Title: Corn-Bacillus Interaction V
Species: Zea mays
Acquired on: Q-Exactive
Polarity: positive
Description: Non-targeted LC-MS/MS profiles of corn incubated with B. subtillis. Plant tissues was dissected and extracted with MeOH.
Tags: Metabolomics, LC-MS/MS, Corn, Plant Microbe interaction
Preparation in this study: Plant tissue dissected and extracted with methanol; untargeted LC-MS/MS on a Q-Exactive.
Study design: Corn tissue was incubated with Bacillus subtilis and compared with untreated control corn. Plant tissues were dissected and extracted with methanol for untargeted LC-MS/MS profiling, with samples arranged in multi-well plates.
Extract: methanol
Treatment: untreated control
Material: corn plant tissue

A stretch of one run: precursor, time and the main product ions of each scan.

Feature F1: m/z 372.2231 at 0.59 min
85.0295 : 313
86.0973 : 139
89.0607 : 430
97.0291 : 143
103.0755 : 1011
110.0601 : 1019
117.0347 : 156
121.0662 : 259
122.0614 : 328
123.0456 : 332
127.0390 : 690
133.0875 : 308
135.0443 : 559
138.0551 : 4150
139.0390 : 1337
145.0286 : 894
150.0571 : 738
163.0392 : 10000
164.0430 : 906
165.1124 : 3271
166.0501 : 8833
166.1186 : 357
194.0452 : 476
195.1231 : 778
212.0579 : 138
265.0610 : 218
309.1107 : 131
372.2233 : 647

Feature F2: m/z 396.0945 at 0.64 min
111.0440 : 290
137.8685 : 315
160.0387 : 429
163.0410 : 1829
185.0230 : 596
219.0211 : 1169
231.0271 : 769
231.0475 : 10000
232.0534 : 635
233.0268 : 4927
234.0339 : 345
235.0626 : 397
237.0317 : 1332
238.0081 : 309
270.9471 : 518
281.1494 : 3696
311.1638 : 1296
346.9651 : 578
352.1760 : 336
392.7967 : 373
396.0921 : 9033

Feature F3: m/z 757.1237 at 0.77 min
84.9606 : 1427
198.0074 : 1652
226.0063 : 3792
238.0062 : 2291
240.0180 : 4421
244.0129 : 1698
247.9868 : 2053
256.0128 : 4907
258.0326 : 2681
262.0016 : 1621
265.9969 : 5835
268.0128 : 2263
274.0270 : 1119
280.0126 : 10000
281.0203 : 1302
284.0120 : 1417
296.0081 : 1498
298.0231 : 5547
322.0225 : 1586
338.0234 : 1185
359.0217 : 1870
382.0491 : 1152
399.0214 : 1821
401.0302 : 2637
417.0266 : 1636
457.0192 : 4189
475.0294 : 1746
577.0618 : 1666

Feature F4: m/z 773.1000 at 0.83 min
152.0362 : 2427
158.9764 : 3662
167.9765 : 3281
195.9695 : 10000
198.9703 : 1533
211.9673 : 2190
213.9833 : 2206
216.9824 : 2473
223.9676 : 3230
225.9799 : 5684
234.9900 : 7837
235.9644 : 4514
241.9787 : 3572
251.9641 : 3232
252.9677 : 5034
253.9749 : 4512
269.9745 : 3193
277.9748 : 5801
280.0166 : 2257
289.9794 : 2030
295.9898 : 3567
347.0020 : 3923
368.0154 : 2876
374.9984 : 2866
398.0222 : 2329
413.0047 : 5215
414.0161 : 2517
430.9884 : 2517

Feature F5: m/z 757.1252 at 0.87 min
84.9598 : 1196
198.0075 : 1284
210.0077 : 1138
226.0024 : 3882
238.0022 : 2188
240.0180 : 3755
244.0129 : 2152
247.9864 : 1586
254.0016 : 1199
256.0129 : 5322
258.0291 : 2167
262.0021 : 1552
265.9971 : 4980
268.0129 : 2837
274.0239 : 1270
280.0126 : 10000
281.0157 : 1064
296.0072 : 1262
298.0228 : 5410
322.0240 : 1753
338.0178 : 1160
359.0189 : 1517
399.0139 : 1265
401.0282 : 1975
417.0238 : 1506
457.0188 : 3962
475.0291 : 2131
577.0625 : 1459

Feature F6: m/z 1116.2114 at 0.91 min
198.0094 : 681
226.0023 : 3140
240.0216 : 2239
244.0169 : 1974
247.9904 : 1754
256.0132 : 3987
258.0320 : 1761
262.0072 : 1591
265.9970 : 4399
268.0165 : 1825
274.0262 : 657
280.0124 : 10000
296.0107 : 656
298.0227 : 6021
314.0208 : 587
322.0296 : 1765
338.0236 : 763
359.0262 : 1648
377.0349 : 604
389.0359 : 605
399.0204 : 1505
401.0364 : 2189
417.0306 : 648
457.0183 : 4099
475.0384 : 2142
517.0505 : 1329
577.0617 : 5347
578.0746 : 2236

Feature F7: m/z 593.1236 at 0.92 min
91.0578 : 242
161.0227 : 117
169.0503 : 107
185.0421 : 6416
186.0485 : 498
188.9456 : 103
202.0131 : 199
203.0526 : 1671
231.0474 : 3806
232.0544 : 426
285.0149 : 482
355.0751 : 202
365.0768 : 184
367.3556 : 105
382.0747 : 10000
383.0868 : 2185
384.0806 : 167
500.5758 : 106

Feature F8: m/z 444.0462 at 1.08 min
84.9606 : 666
91.0581 : 645
98.9762 : 779
128.9870 : 675
135.0454 : 721
163.0391 : 9775
180.9275 : 621
186.1383 : 639
238.0051 : 1357
240.0184 : 7085
256.0132 : 10000
258.0326 : 3245
262.0062 : 881
268.0144 : 900
274.0274 : 3276
278.0000 : 2371
280.0129 : 5498
284.9911 : 1117
296.0119 : 4316
298.0282 : 3721
314.0224 : 3965
338.0240 : 3906
356.0318 : 2292
359.0309 : 2563
378.9836 : 990

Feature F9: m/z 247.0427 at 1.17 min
84.9607 : 1492
107.0864 : 335
109.0660 : 1682
118.0873 : 342
124.0871 : 8403
136.1131 : 376
165.1153 : 278
165.8321 : 260
174.9020 : 333
177.0934 : 1003
192.9128 : 1078
194.0473 : 282
196.9363 : 332
210.9234 : 430
220.9083 : 320
224.9292 : 1864
225.0365 : 316
229.0324 : 1733
230.0363 : 286
230.1430 : 262
247.0423 : 10000

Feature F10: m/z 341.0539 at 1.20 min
85.0294 : 1906
98.9763 : 1307
110.0614 : 374
116.9866 : 978
117.0911 : 2119
122.9403 : 282
127.0398 : 360
128.9872 : 591
136.0403 : 527
147.0446 : 829
161.0136 : 310
161.0826 : 361
163.0407 : 389
164.0345 : 8965
166.9836 : 443
168.1375 : 383
170.9989 : 537
189.0086 : 450
201.0103 : 468
219.0180 : 6323
220.0234 : 493
237.0284 : 10000
272.8858 : 367
295.0699 : 1807
313.0324 : 292
313.0645 : 1888
319.0331 : 922
341.0542 : 2688

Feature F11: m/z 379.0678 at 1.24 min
86.0969 : 309
88.9334 : 263
98.0954 : 295
140.0701 : 345
147.0445 : 3967
148.0497 : 378
169.0263 : 2661
181.0349 : 441
232.9313 : 585
233.0271 : 10000
234.0337 : 497
250.9403 : 570
333.0344 : 526
351.0422 : 1349
379.0698 : 1827

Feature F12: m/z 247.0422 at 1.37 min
84.9598 : 1422
100.1125 : 220
102.0221 : 201
124.0871 : 10000
125.0912 : 473
148.0889 : 323
157.0139 : 209
165.1148 : 264
189.0567 : 229
192.9135 : 996
200.1302 : 240
210.9233 : 323
224.9117 : 188
224.9324 : 1305
225.0049 : 199
229.0344 : 478
238.9187 : 330
247.0427 : 3386

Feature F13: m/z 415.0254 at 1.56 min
85.0291 : 486
86.0970 : 971
103.0137 : 675
110.0722 : 416
119.0081 : 3369
132.9873 : 10000
133.9921 : 389
138.1283 : 274
142.1526 : 280
144.9888 : 328
145.0296 : 353
147.0047 : 287
150.0577 : 299
155.0088 : 968
163.0390 : 6382
166.0513 : 290
172.9839 : 466
201.1258 : 338
225.0138 : 2023
234.9823 : 3840
283.0219 : 1103
384.2190 : 431
415.0311 : 1129

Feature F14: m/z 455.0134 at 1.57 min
138.0559 : 324
145.0299 : 502
158.9979 : 255
160.7972 : 324
163.0393 : 4802
177.0088 : 637
177.0569 : 418
186.9386 : 284
211.0307 : 364
218.9991 : 1592
237.0072 : 8486
238.0142 : 1099
255.0176 : 10000
256.0249 : 503
273.0281 : 6709
274.0345 : 563
275.0264 : 427
321.0330 : 1241
339.0428 : 388

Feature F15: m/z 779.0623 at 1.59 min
112.9915 : 314
131.0027 : 592
135.0458 : 318
150.9930 : 1148
158.9983 : 1653
163.0391 : 5312
164.0441 : 451
177.0096 : 1271
218.9998 : 1661
221.0002 : 1201
236.9853 : 653
237.0069 : 10000
238.0141 : 600
255.0177 : 4331
256.0235 : 352
264.9905 : 1770
273.0325 : 1714
275.0249 : 609
283.0010 : 1335
293.0360 : 560
295.0158 : 511
303.0204 : 492
321.0302 : 545
409.0172 : 661
436.9958 : 1262
454.9980 : 5303
456.0069 : 389
456.6924 : 315

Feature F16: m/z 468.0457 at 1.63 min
134.0132 : 413
140.0702 : 287
145.0296 : 356
146.0618 : 460
163.0389 : 5879
164.0435 : 523
166.0872 : 420
166.9670 : 466
184.9758 : 4102
202.9863 : 4260
226.0056 : 2113
227.0002 : 414
228.0089 : 344
237.0078 : 2507
238.0120 : 328
244.0161 : 469
245.0122 : 520
252.9828 : 450
255.0175 : 10000
256.0253 : 1300
273.0283 : 7837
274.0365 : 1344
321.0286 : 2313
331.2361 : 354
339.0443 : 2207
365.0253 : 1498
365.1339 : 349
387.6555 : 347

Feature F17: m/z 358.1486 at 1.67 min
79.0418 : 195
84.0444 : 159
85.0285 : 307
86.0967 : 408
97.0523 : 179
124.0394 : 235
127.0391 : 192
134.0245 : 145
148.0392 : 303
152.0345 : 801
163.0390 : 355
166.0501 : 262
180.0296 : 272
181.0369 : 1092
185.0419 : 248
194.0449 : 712
195.0480 : 176
196.0945 : 10000
197.0977 : 1108
203.0526 : 186
358.1482 : 2705

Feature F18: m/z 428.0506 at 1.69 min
84.9598 : 1042
182.0126 : 280
194.0124 : 441
210.0073 : 482
212.0228 : 374
222.0075 : 2118
224.0233 : 1788
228.0178 : 291
236.0231 : 413
239.9842 : 331
239.9953 : 506
240.0180 : 10000
241.0213 : 1069
242.0346 : 962
252.0179 : 430
258.0283 : 2573
259.0312 : 298
262.0024 : 310
264.0175 : 1628
280.0125 : 3657
281.0157 : 544
282.0285 : 1072
298.0229 : 4287
299.0263 : 667
322.0231 : 3801
323.0265 : 740
340.0343 : 2344
341.0374 : 455

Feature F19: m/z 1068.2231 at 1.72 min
84.9598 : 2145
194.0155 : 1093
210.0074 : 3186
222.0073 : 2278
224.0232 : 1520
228.0182 : 1567
231.9916 : 3159
238.0025 : 1617
240.0181 : 5347
250.0021 : 5000
258.0287 : 1304
264.0174 : 2341
268.0173 : 1251
280.0129 : 1382
282.0278 : 1339
298.0234 : 1328
322.0228 : 1107
357.0399 : 1093
367.0241 : 1572
385.0343 : 4255
403.0453 : 2285
425.0294 : 9146
426.0323 : 1891
443.0401 : 9902
444.0425 : 2031
485.0503 : 3154
545.0718 : 10000
546.0740 : 2927

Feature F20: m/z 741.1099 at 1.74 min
132.9873 : 2742
147.0441 : 10000
151.9795 : 3125
158.9745 : 1660
163.0412 : 1520
191.9770 : 1277
207.9695 : 2532
209.0193 : 1624
209.9856 : 3645
219.9699 : 1829
225.9800 : 3530
234.9883 : 4429
235.9647 : 2466
236.9718 : 2324
237.9795 : 3071
249.9838 : 1251
253.9787 : 1246
261.9843 : 3193
277.9791 : 1304
279.9897 : 2412
303.9955 : 1423
343.0020 : 1815
382.0217 : 1971
388.0154 : 3899
397.0096 : 3906
398.0157 : 2766
398.9966 : 2009
399.0375 : 2991

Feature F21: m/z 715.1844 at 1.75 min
80.0496 : 170
85.0285 : 130
119.0493 : 265
136.0394 : 295
147.0442 : 6772
148.0475 : 757
163.0391 : 167
164.0344 : 10000
165.0380 : 950
182.0450 : 5410
183.0483 : 518
344.0966 : 131
447.3490 : 195

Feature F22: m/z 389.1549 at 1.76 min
85.0294 : 475
86.0975 : 359
104.9930 : 169
133.0663 : 295
133.1026 : 169
135.0451 : 176
140.0724 : 156
145.0286 : 694
147.0442 : 1129
149.0235 : 1997
154.0516 : 454
161.0598 : 1003
163.0391 : 6299
164.0441 : 1644
165.0466 : 166
166.0524 : 1276
167.0345 : 204
167.0568 : 153
177.0548 : 840
193.0885 : 373
194.0449 : 10000
199.0397 : 390
211.1474 : 390
212.0556 : 2419
215.0546 : 268
229.1589 : 463
239.0256 : 154
279.0198 : 153

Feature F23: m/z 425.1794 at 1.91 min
112.0763 : 75
119.0505 : 76
120.0817 : 79
127.0396 : 62
128.8446 : 53
136.0633 : 150
139.0025 : 53
147.0441 : 1749
148.0492 : 127
150.0775 : 654
157.1967 : 59
162.0432 : 82
185.0436 : 91
211.1357 : 68
261.0470 : 93
263.0918 : 131
264.0838 : 1862
283.0880 : 85
295.1201 : 272
307.0894 : 82
378.9770 : 79
380.0902 : 334
407.1780 : 80
425.1783 : 10000

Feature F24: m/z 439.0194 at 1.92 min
111.0454 : 1305
136.0619 : 2881
139.0391 : 10000
140.0440 : 1410
145.0303 : 1544
147.0443 : 6396
153.0564 : 1271
158.9985 : 1171
177.0097 : 1375
177.0573 : 2460
179.1090 : 943
189.0413 : 515
221.0159 : 1710
234.1387 : 996
239.0230 : 6763
243.1244 : 479
248.9873 : 562
251.0227 : 2317
257.0330 : 3865
269.0374 : 1416
291.0220 : 1343
301.1228 : 532
305.0383 : 1348
309.0272 : 2286
317.0363 : 825
323.0472 : 477
380.1013 : 1248
422.1509 : 1268

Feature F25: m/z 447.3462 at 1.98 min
86.0971 : 453
166.0346 : 3354
166.0522 : 6738
167.0187 : 966
168.0500 : 1771
173.0283 : 465
184.0450 : 475
194.0293 : 1166
194.0447 : 6699
196.0605 : 2152
197.0401 : 864
198.0600 : 507
199.0448 : 1323
212.0585 : 1478
216.0716 : 964
223.0568 : 1957
223.0745 : 1073
224.0557 : 3218
241.0665 : 451
242.0690 : 518
245.0616 : 479
250.0571 : 1070
269.0587 : 10000
270.0654 : 958
283.0733 : 1725
287.0713 : 452
301.0849 : 5508
373.1075 : 1813

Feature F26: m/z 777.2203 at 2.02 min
85.0285 : 129
95.0492 : 202
110.0601 : 403
122.0601 : 219
123.0441 : 422
125.0598 : 123
137.0474 : 412
138.0553 : 359
153.0546 : 525
164.0344 : 181
166.0500 : 8477
167.0535 : 854
168.0665 : 156
179.0578 : 142
181.0370 : 1093
194.0450 : 10000
195.0485 : 1103
196.0606 : 5840
197.0640 : 564
212.0555 : 4250
213.0590 : 506
224.0556 : 9351
225.0594 : 1226
242.0660 : 2419
243.0692 : 345
447.3468 : 182

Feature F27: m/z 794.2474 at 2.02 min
85.0286 : 149
123.0442 : 133
137.0473 : 279
153.0546 : 461
164.0346 : 172
166.0500 : 1589
167.0536 : 134
168.0656 : 155
179.0577 : 113
181.0370 : 1072
182.0406 : 106
194.0450 : 1801
195.0487 : 208
196.0606 : 6069
197.0641 : 624
212.0555 : 1068
213.0592 : 112
224.0556 : 10000
225.0593 : 1366
226.0616 : 125
242.0660 : 4875
243.0692 : 602
447.3471 : 137

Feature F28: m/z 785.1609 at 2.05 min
84.9600 : 2074
177.0548 : 10000
185.0422 : 3518
212.0232 : 1478
224.0232 : 1533
226.0390 : 1460
240.0182 : 5366
252.0184 : 2385
254.0339 : 5664
258.0285 : 3926
262.0021 : 2974
270.0285 : 5024
272.0442 : 3525
277.9975 : 2123
280.0131 : 5483
282.0285 : 3953
288.0397 : 1425
292.0129 : 1547
294.0282 : 8691
310.0244 : 1432
312.0386 : 5649
352.0345 : 1459
387.0500 : 2252
426.1017 : 1779
429.0604 : 3110
485.0504 : 5337
486.0537 : 1548
503.0608 : 1810

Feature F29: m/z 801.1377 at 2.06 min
132.9875 : 2227
145.0305 : 1284
166.0499 : 3025
177.0547 : 2435
185.0422 : 10000
186.0459 : 2219
191.0574 : 1163
203.0534 : 2023
209.9852 : 4910
231.0477 : 5078
234.9890 : 2549
239.9991 : 2288
249.9843 : 1504
255.9909 : 1935
265.9789 : 1771
266.9861 : 1669
267.9898 : 1984
283.9904 : 1166
291.9948 : 2612
375.0344 : 1682
396.0969 : 1142
397.1010 : 1287
426.1015 : 6631
427.0277 : 1168
427.1047 : 6865
428.1071 : 2595
429.0483 : 1509
495.0922 : 1663

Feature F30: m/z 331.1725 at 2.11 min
84.9599 : 3118
102.9704 : 459
120.9807 : 187
169.0838 : 341
182.0125 : 224
185.0422 : 287
194.0124 : 443
198.0076 : 537
203.0523 : 188
206.0123 : 191
208.9999 : 1771
210.0043 : 180
212.0235 : 376
224.0233 : 1345
227.0105 : 1067
236.0035 : 644
240.0181 : 591
242.0340 : 495
248.0033 : 392
250.0023 : 2964
251.0060 : 282
258.0289 : 421
263.9985 : 336
268.0128 : 5830
269.0160 : 490
286.0232 : 1984
304.0339 : 268
331.1724 : 10000

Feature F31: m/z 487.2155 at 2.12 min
84.9599 : 2590
86.0967 : 644
88.9535 : 537
102.9715 : 638
113.0611 : 836
140.0707 : 771
166.0501 : 1450
198.0341 : 2208
199.0418 : 690
216.0273 : 8071
224.0262 : 461
226.0296 : 1071
228.0200 : 704
238.0035 : 1296
240.0218 : 608
254.0240 : 2389
278.0016 : 530
296.0133 : 505
317.0715 : 2288
329.0713 : 734
345.0678 : 867
373.0611 : 1785
391.0732 : 1917
447.0616 : 6250
448.0641 : 937
465.0724 : 7998
466.0750 : 1597
487.2150 : 10000

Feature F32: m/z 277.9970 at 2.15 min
84.9599 : 10000
85.9631 : 112
86.0966 : 1417
102.9704 : 2162
115.0756 : 103
120.9809 : 911
149.0235 : 224
194.0124 : 106
210.0158 : 124
228.0180 : 257
240.0182 : 322
258.0284 : 234
268.0124 : 161
277.9969 : 438

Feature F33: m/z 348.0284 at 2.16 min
90.9478 : 747
95.0491 : 553
99.9481 : 532
113.9637 : 524
128.9636 : 859
151.9795 : 1619
164.0344 : 1140
181.9900 : 3662
200.0008 : 526
209.9850 : 10000
210.9878 : 1150
212.0013 : 1479
212.9852 : 1350
221.9851 : 1952
225.9798 : 828
230.9956 : 572
237.9800 : 2247
239.9960 : 3894
240.9981 : 566
243.9737 : 920
255.9903 : 3699
265.9745 : 3723
266.9773 : 775
268.0127 : 563
283.9847 : 1089
285.9859 : 1136
307.0006 : 2388
325.0115 : 1409

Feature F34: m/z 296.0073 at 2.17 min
84.9599 : 10000
85.9633 : 149
102.9703 : 2040
120.9809 : 780
198.0340 : 136
200.0299 : 1198
201.0370 : 256
204.9335 : 127
215.0231 : 215
217.0325 : 149
222.9920 : 298
232.9285 : 445
240.0180 : 431
241.0013 : 434
246.0350 : 320
250.9390 : 333
254.0250 : 164
256.0196 : 2893
257.0240 : 124
258.0284 : 341
268.0131 : 264
274.0303 : 637
277.9970 : 1039
278.1748 : 359
278.9999 : 236
279.1763 : 124
286.0231 : 111
296.0073 : 2494

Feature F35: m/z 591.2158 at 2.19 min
98.9759 : 682
113.0220 : 414
119.0502 : 343
155.0827 : 368
158.9984 : 329
185.0448 : 1181
201.0388 : 503
202.0602 : 3064
203.0555 : 3345
219.0215 : 371
231.0460 : 402
232.0746 : 2105
233.0810 : 1388
237.0300 : 807
248.1308 : 894
261.0833 : 428
266.1389 : 2354
267.0939 : 506
267.1199 : 10000
268.1271 : 1453
365.1617 : 504
381.1286 : 3800
382.1358 : 533
429.1731 : 8730
430.1757 : 1877
431.1960 : 1128
573.2410 : 961
574.2350 : 441

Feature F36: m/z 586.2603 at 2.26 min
85.0286 : 537
93.0336 : 754
106.0414 : 472
109.1014 : 393
111.0440 : 692
121.0648 : 928
125.0597 : 434
149.0599 : 2605
153.0911 : 943
153.1277 : 326
161.0600 : 765
163.1119 : 1183
173.0961 : 326
177.0548 : 2266
181.0861 : 2026
181.1222 : 1632
191.0704 : 1265
191.1067 : 3047
192.1100 : 382
193.0861 : 551
209.0810 : 7803
209.1155 : 1285
210.0844 : 1078
227.1280 : 10000
228.1313 : 1461
245.1384 : 723
447.3478 : 388
569.1274 : 593

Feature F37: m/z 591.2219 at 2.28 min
85.0288 : 332
147.0802 : 175
175.0368 : 265
185.0422 : 203
219.0623 : 250
232.0708 : 1366
233.0751 : 106
267.1201 : 10000
268.1237 : 1700
269.0441 : 101
269.1268 : 103
299.0545 : 504
327.0500 : 256
351.1047 : 817
365.1216 : 506
366.1257 : 174
429.1736 : 6758
430.1768 : 1555
431.1796 : 240
591.2132 : 5508

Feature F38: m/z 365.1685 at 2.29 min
81.0343 : 69
85.0295 : 248
90.9775 : 73
97.0290 : 71
121.1027 : 259
123.1181 : 76
127.0389 : 359
136.0619 : 999
139.1129 : 66
145.0509 : 89
149.0974 : 67
167.1092 : 212
178.0489 : 127
185.0441 : 90
192.0661 : 237
201.0371 : 1597
202.0434 : 67
203.1311 : 71
209.0679 : 85
220.0622 : 222
231.0512 : 94
266.0998 : 330
278.1787 : 75
283.1024 : 999
284.1114 : 221
296.1883 : 79
347.2374 : 138
365.1683 : 10000

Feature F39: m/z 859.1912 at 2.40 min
84.9599 : 3936
98.9756 : 2429
116.9862 : 2080
128.9875 : 1809
143.0035 : 1281
146.9985 : 1493
158.9988 : 1715
161.0124 : 2676
162.9912 : 2554
170.9988 : 1787
177.0092 : 1754
184.0070 : 1957
186.9940 : 1603
189.0100 : 1705
201.0102 : 1698
219.0178 : 10000
237.0282 : 9644
247.0126 : 8296
265.0232 : 7476
268.0129 : 2634
269.0237 : 1938
286.0276 : 1451
294.0275 : 3022
304.0118 : 2749
312.0382 : 2198
395.0596 : 1974
441.0586 : 7188
442.0701 : 1733

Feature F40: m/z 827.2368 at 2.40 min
95.0114 : 1192
96.0193 : 1388
97.0271 : 1313
113.0221 : 1182
125.0225 : 1180
127.0382 : 1663
128.0458 : 534
141.0537 : 541
157.0491 : 1141
158.0569 : 330
166.0518 : 517
169.0473 : 1705
185.0423 : 3538
201.0385 : 411
218.0441 : 464
230.0458 : 1006
231.0473 : 3101
246.0383 : 2153
260.0560 : 500
266.9857 : 1038
375.0316 : 389
379.0880 : 4023
380.0983 : 542
409.0982 : 10000
410.1039 : 3110
411.1102 : 456
440.1179 : 3044
441.1305 : 1001

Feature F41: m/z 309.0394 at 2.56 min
84.9599 : 10000
102.9703 : 1624
120.9809 : 606
138.0551 : 336
162.0078 : 500
165.0423 : 1078
166.0360 : 971
166.0519 : 1086
180.0312 : 943
189.0366 : 5049
194.0317 : 301
203.0340 : 3899
208.9995 : 364
212.0394 : 5986
213.0448 : 316
227.0098 : 385
240.0179 : 1354
250.0064 : 603
258.0285 : 1035
267.9859 : 420
268.0129 : 8452
269.0160 : 1202
277.0513 : 1637
286.0235 : 3652
286.0568 : 419
287.0258 : 420
288.0576 : 387
292.1517 : 859

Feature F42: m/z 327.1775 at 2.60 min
84.0453 : 145
91.0549 : 243
93.0707 : 131
95.0866 : 162
98.9854 : 654
105.0344 : 130
105.0712 : 126
119.0505 : 517
119.0866 : 173
121.0658 : 231
126.0545 : 469
136.0771 : 384
147.0442 : 7544
148.0496 : 678
158.0476 : 170
175.1498 : 174
198.0161 : 451
221.0993 : 198
249.0945 : 544
254.8949 : 127
264.0000 : 145
264.8742 : 170
282.1720 : 408
286.1476 : 147
295.0831 : 655
295.2044 : 162
310.1702 : 213
327.1773 : 10000

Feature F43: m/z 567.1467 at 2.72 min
85.0294 : 105
95.0494 : 246
97.0286 : 236
109.0297 : 127
110.0601 : 1048
122.0600 : 370
123.0441 : 292
127.0391 : 366
138.0551 : 3643
139.0408 : 137
139.0585 : 253
145.0518 : 138
151.0283 : 116
154.0502 : 200
166.0501 : 10000
167.0536 : 1055
178.0524 : 124
194.0449 : 2595
195.0483 : 233
447.3475 : 223

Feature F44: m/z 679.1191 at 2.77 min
89.0607 : 651
133.0876 : 511
367.0193 : 695
375.0451 : 500
385.0234 : 5166
386.0263 : 1174
387.0420 : 246
389.0181 : 1886
390.0258 : 237
395.0148 : 845
401.0175 : 1968
403.0341 : 10000
404.0372 : 1882
407.0351 : 698
413.0183 : 2450
414.0304 : 654
419.0374 : 759
421.0445 : 1693
431.0281 : 2993
432.0399 : 576
441.0582 : 612
459.0666 : 270
469.0447 : 1798
470.0551 : 487
487.0545 : 4192
488.0574 : 1148
633.1187 : 240
651.1357 : 585

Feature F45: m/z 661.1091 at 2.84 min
89.0605 : 231
109.0296 : 309
145.0305 : 1075
177.0547 : 10000
178.0602 : 342
302.0395 : 202
328.1631 : 216
385.0237 : 2177
386.0313 : 350
387.0421 : 259
389.0259 : 1398
395.0152 : 874
401.0215 : 784
403.0339 : 3828
404.0435 : 406
407.0396 : 306
413.0187 : 1890
414.0278 : 781
431.0284 : 2146
432.0379 : 320
469.0494 : 632
487.0574 : 1836
553.1849 : 217

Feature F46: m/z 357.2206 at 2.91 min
211.0759 : 365
215.1072 : 254
216.0781 : 212
224.0834 : 417
225.0942 : 350
225.1275 : 2625
226.1309 : 496
227.1073 : 541
229.0867 : 293
241.1238 : 215
242.0940 : 1982
243.0987 : 511
243.1417 : 227
245.1176 : 544
253.1223 : 2754
254.1255 : 603
259.1200 : 1523
260.1234 : 293
270.1483 : 236
271.1327 : 2593
272.1361 : 626
286.1438 : 611
288.1591 : 10000
289.1623 : 2335
290.1655 : 220
311.1755 : 227
340.1905 : 590
357.2242 : 2925

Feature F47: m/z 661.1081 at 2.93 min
89.0603 : 624
140.0698 : 729
166.0516 : 462
177.0554 : 984
369.0284 : 8203
373.0302 : 2256
379.0190 : 1349
385.0226 : 2529
387.0386 : 10000
389.0237 : 1359
395.0150 : 772
397.0230 : 4592
403.0335 : 4270
404.0433 : 578
405.0570 : 2042
409.9068 : 468
413.0250 : 2174
415.0345 : 4507
425.0617 : 524
431.0280 : 2712
453.0589 : 1754
471.0598 : 6650
487.0656 : 2245
488.0662 : 423
489.0753 : 643
617.1238 : 486
633.1277 : 495
635.1394 : 654

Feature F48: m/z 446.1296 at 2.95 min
85.0295 : 828
107.0867 : 680
127.0401 : 726
137.0614 : 1044
147.0823 : 732
153.0925 : 1183
157.0152 : 2452
165.0935 : 10000
175.0262 : 3718
191.1089 : 916
229.0893 : 744
275.0945 : 717
283.0813 : 683
283.1464 : 741
284.1681 : 3374
293.1052 : 645
319.0874 : 873
321.1024 : 3113
337.0974 : 2125
347.0803 : 819
349.0972 : 801
381.0859 : 942
393.0892 : 2710
395.1771 : 2438
399.0985 : 1238
411.1013 : 3733
412.1042 : 682
429.1105 : 3428

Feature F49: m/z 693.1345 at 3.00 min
367.0197 : 822
375.0396 : 594
383.0151 : 451
385.0233 : 5015
386.0265 : 963
389.0188 : 1572
390.0270 : 404
399.0460 : 436
401.0181 : 3643
402.0220 : 910
403.0339 : 10000
404.0372 : 2286
417.0508 : 660
419.0291 : 1487
421.0450 : 1482
427.0428 : 524
441.0488 : 789
451.0398 : 457
457.0435 : 617
459.0669 : 479
469.0439 : 2195
470.0456 : 638
483.0695 : 499
487.0540 : 1026
501.0721 : 591
511.0657 : 487
519.0784 : 692
529.0748 : 510

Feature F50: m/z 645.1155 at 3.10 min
76.8938 : 702
85.0290 : 1118
273.8874 : 698
342.1239 : 823
364.6667 : 716
369.0280 : 7038
370.0373 : 912
371.0490 : 823
373.0294 : 3088
379.0202 : 3594
387.0394 : 10000
388.0475 : 1057
397.0307 : 6471
415.0345 : 6928
416.0441 : 808
453.0576 : 1111
471.0616 : 5456
483.2273 : 1439

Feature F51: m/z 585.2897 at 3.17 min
89.0602 : 145
133.0872 : 100
140.0695 : 155
144.8697 : 88
166.0513 : 141
194.0473 : 134
203.0535 : 107
331.0422 : 110
398.0079 : 105
423.2423 : 181
487.2247 : 655
558.1157 : 113
562.2559 : 151
585.2884 : 10000
